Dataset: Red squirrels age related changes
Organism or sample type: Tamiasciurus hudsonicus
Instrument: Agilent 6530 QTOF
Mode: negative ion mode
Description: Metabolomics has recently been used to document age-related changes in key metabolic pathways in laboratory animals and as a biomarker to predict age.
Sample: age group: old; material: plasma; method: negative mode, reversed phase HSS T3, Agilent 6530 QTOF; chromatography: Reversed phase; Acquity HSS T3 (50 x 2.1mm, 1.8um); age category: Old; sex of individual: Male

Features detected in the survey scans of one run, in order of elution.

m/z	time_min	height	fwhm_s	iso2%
614.896	0.53	2.2e3	2	-
556.878	0.53	1.9e3	2	-
560.884	0.53	1.6e3	2	-
568.904	0.53	4.0e3	2	-
582.880	0.53	3.8e3	3	-
500.917	0.53	3.2e3	3	-
514.893	0.53	3.1e3	3	-
604.872	0.54	8.5e3	3	-
522.915	0.54	3.3e3	3	-
674.980	0.54	3.3e3	2	-
454.926	0.54	3.2e3	5	-
332.921	0.54	3.1e3	3	-
199.069	0.54	2.8e3	4	-
281.072	0.54	1.7e3	4	-
830.491	0.56	2.5e3	5	-
580.864	0.57	5.4e3	3	-
290.856	0.58	8.6e3	3	-
482.791	0.58	8.5e3	2	-
414.805	0.58	8.0e3	2	-
424.832	0.58	7.7e3	2	-
480.795	0.58	6.3e3	2	-
358.844	0.58	4.0e3	2	-
344.820	0.58	8.1e3	3	-
160.915	0.58	6.6e3	3	-
462.734	0.58	6.4e3	3	-
578.650	0.58	6.0e3	3	-
464.731	0.58	5.4e3	3	-
520.694	0.58	5.2e3	3	-
96.922	0.58	4.8e3	3	-
162.912	0.58	4.8e3	3	-
522.690	0.58	4.7e3	3	-
460.737	0.58	3.7e3	3	-
402.778	0.58	3.6e3	3	-
282.822	0.58	3.4e3	3	-
524.687	0.58	3.1e3	3	-
518.691	0.58	2.5e3	3	-
466.725	0.58	2.4e3	3	-
210.842	0.59	1.1e4	3	-
336.789	0.59	1.1e4	3	-
208.845	0.59	8.8e3	3	-
338.785	0.59	7.3e3	3	-
326.759	0.59	7.2e3	3	-
334.791	0.59	6.7e3	3	-
328.756	0.59	6.1e3	3	-
570.621	0.59	5.8e3	3	-
452.705	0.59	5.7e3	3	-
272.794	0.59	5.5e3	3	-
212.839	0.59	5.4e3	3	-
454.703	0.59	5.2e3	3	-
222.049	0.59	5.1e3	2	-
154.880	0.59	4.9e3	3	-
394.747	0.59	4.8e3	3	-
572.618	0.59	4.6e3	3	-
582.645	0.59	4.6e3	3	-
512.662	0.59	4.5e3	3	-
510.664	0.59	4.0e3	3	-
172.023	0.59	4.0e3	3	-
396.745	0.59	3.8e3	3	-
324.763	0.59	3.7e3	3	-
814.480	0.59	3.2e3	3	-
456.700	0.59	2.9e3	3	-
514.659	0.59	2.8e3	3	-
574.611	0.59	2.8e3	3	-
628.585	0.59	2.7e3	2	-
636.609	0.59	2.6e3	2	-
384.718	0.59	2.6e3	3	-
392.750	0.59	2.5e3	3	-
450.708	0.59	2.4e3	3	-
284.776	0.59	2.4e3	2	-
340.781	0.59	2.1e3	3	-
398.740	0.59	1.7e3	3	-
154.062	0.60	1.1e4	3	-
131.037	0.62	8.5e3	2	-
728.626	0.63	2.1e3	3	-
164.998	0.63	1.1e4	3	-
560.559	0.63	8.1e3	2	-
442.639	0.63	7.7e3	2	-
502.597	0.63	7.3e3	3	-
258.940	0.63	6.9e3	3	-
562.558	0.63	6.5e3	2	-
500.601	0.63	5.6e3	2	-
794.408	0.63	5.5e3	2	-
446.634	0.63	5.2e3	2	-
558.563	0.63	5.1e3	2	-
504.595	0.63	4.7e3	3	-
792.411	0.63	4.6e3	2	-
618.520	0.63	3.8e3	2	-
564.554	0.63	3.6e3	3	-
620.518	0.63	3.3e3	2	-
670.662	0.63	2.6e3	3	-
556.566	0.63	2.1e3	2	-
616.527	0.63	1.9e3	2	-
328.714	0.64	9.7e3	3	-
444.635	0.64	7.5e3	3	-
384.678	0.64	7.1e3	3	-
386.675	0.64	7.0e3	3	-
324.720	0.64	6.4e3	3	-
272.752	0.64	5.3e3	3	-
292.029	0.64	5.1e3	3	-
128.980	0.64	4.8e3	4	-
330.712	0.64	4.1e3	3	-
388.672	0.64	4.0e3	3	-
152.007	0.64	3.8e3	3	-
382.680	0.64	3.2e3	3	-
196.028	0.64	3.0e3	4	-
232.004	0.64	3.0e3	3	-
440.643	0.64	2.9e3	3	-
212.017	0.64	2.3e3	3	-
501.763	0.64	2.1e3	2	-
498.604	0.64	2.0e3	2	-
349.987	0.64	1.8e3	2	-
80.882	0.64	1.7e3	3	-
212.797	0.65	7.5e3	4	-
154.840	0.65	6.2e3	3	-
210.023	0.65	5.5e3	3	-
74.975	0.65	2.7e3	3	-
126.865	0.65	2.6e3	3	-
289.963	0.65	2.3e3	2	-
284.733	0.65	2.0e3	4	-
130.022	0.66	1.1e4	3	-
148.020	0.66	4.9e3	3	-
305.894	0.66	2.9e3	3	-
283.910	0.66	2.8e3	3	-
272.911	0.66	2.5e3	3	-
281.914	0.66	2.4e3	2	-
245.003	0.66	2.3e3	3	-
307.070	0.66	1.6e3	4	-
955.971	0.67	1.2e4	8	36
184.980	0.67	1.1e4	2	-
131.992	0.67	6.5e3	2	-
189.046	0.67	6.0e3	4	-
296.045	0.67	4.7e3	2	-
354.006	0.67	3.8e3	2	-
250.903	0.67	3.4e3	3	-
247.007	0.67	2.5e3	3	-
411.966	0.67	2.1e3	2	-
252.902	0.67	2.1e3	3	-
378.049	0.68	8.3e3	2	-
447.025	0.68	8.0e3	2	-
380.046	0.68	3.6e3	2	-
160.967	0.68	3.1e3	3	-
220.937	0.69	1.6e3	5	-
96.922	0.70	2.2e3	2	-
148.008	0.70	1.7e3	2	-
188.056	0.71	7.6e3	2	-
484.996	0.72	2.1e3	3	-
982.991	0.73	2.5e3	9	-
898.993	0.73	7.4e3	3	-
833.043	0.73	5.8e3	2	-
920.977	0.73	3.8e3	3	-
871.010	0.73	3.3e3	3	-
942.961	0.73	2.3e3	2	-
450.984	0.73	2.1e3	4	-
870.104	0.73	1.8e3	2	-
738.984	0.74	5.4e3	3	-
782.943	0.74	4.7e3	3	-
996.964	0.74	4.2e3	2	-
974.982	0.74	3.0e3	2	-
742.944	0.74	2.1e3	3	-
760.967	0.75	7.6e3	3	-
804.935	0.75	2.0e3	2	-
151.006	0.77	5.5e3	3	-
388.875	0.77	4.7e3	3	-
386.879	0.77	4.1e3	3	-
412.888	0.77	2.5e3	4	-
408.862	0.77	1.7e3	3	-
150.886	0.78	4.7e3	4	-
152.883	0.78	4.7e3	4	-
371.119	0.78	4.3e3	4	-
377.085	0.78	4.0e3	4	-
347.028	0.78	3.8e3	4	-
260.022	0.78	3.5e3	5	-
160.841	0.78	3.3e3	6	-
162.839	0.78	3.1e3	5	-
270.798	0.78	2.3e3	4	-
326.759	0.78	2.0e3	3	-
119.035	0.78	1.1e4	8	-
225.061	0.78	9.9e3	4	-
92.928	0.78	9.7e3	5	-
94.925	0.78	6.6e3	5	-
148.042	0.78	5.0e3	5	-
149.043	0.78	4.6e3	6	-
435.125	0.78	3.9e3	5	-
268.800	0.78	3.9e3	4	-
210.842	0.78	3.1e3	4	-
209.063	0.78	2.8e3	4	-
266.804	0.78	2.6e3	3	-
208.844	0.78	2.0e3	4	-
217.161	0.78	1.7e3	6	-
189.008	0.79	3.2e3	2	-
144.967	0.79	3.1e3	6	-
165.039	0.79	2.8e3	36	-
234.860	0.79	2.8e3	6	-
292.818	0.79	2.1e3	5	-
294.814	0.79	2.1e3	5	-
236.856	0.79	2.1e3	6	-
212.870	0.79	2.1e3	2	-
171.009	0.79	1.7e3	6	-
103.004	0.80	2.3e3	4	-
126.019	0.80	2.2e3	4	-
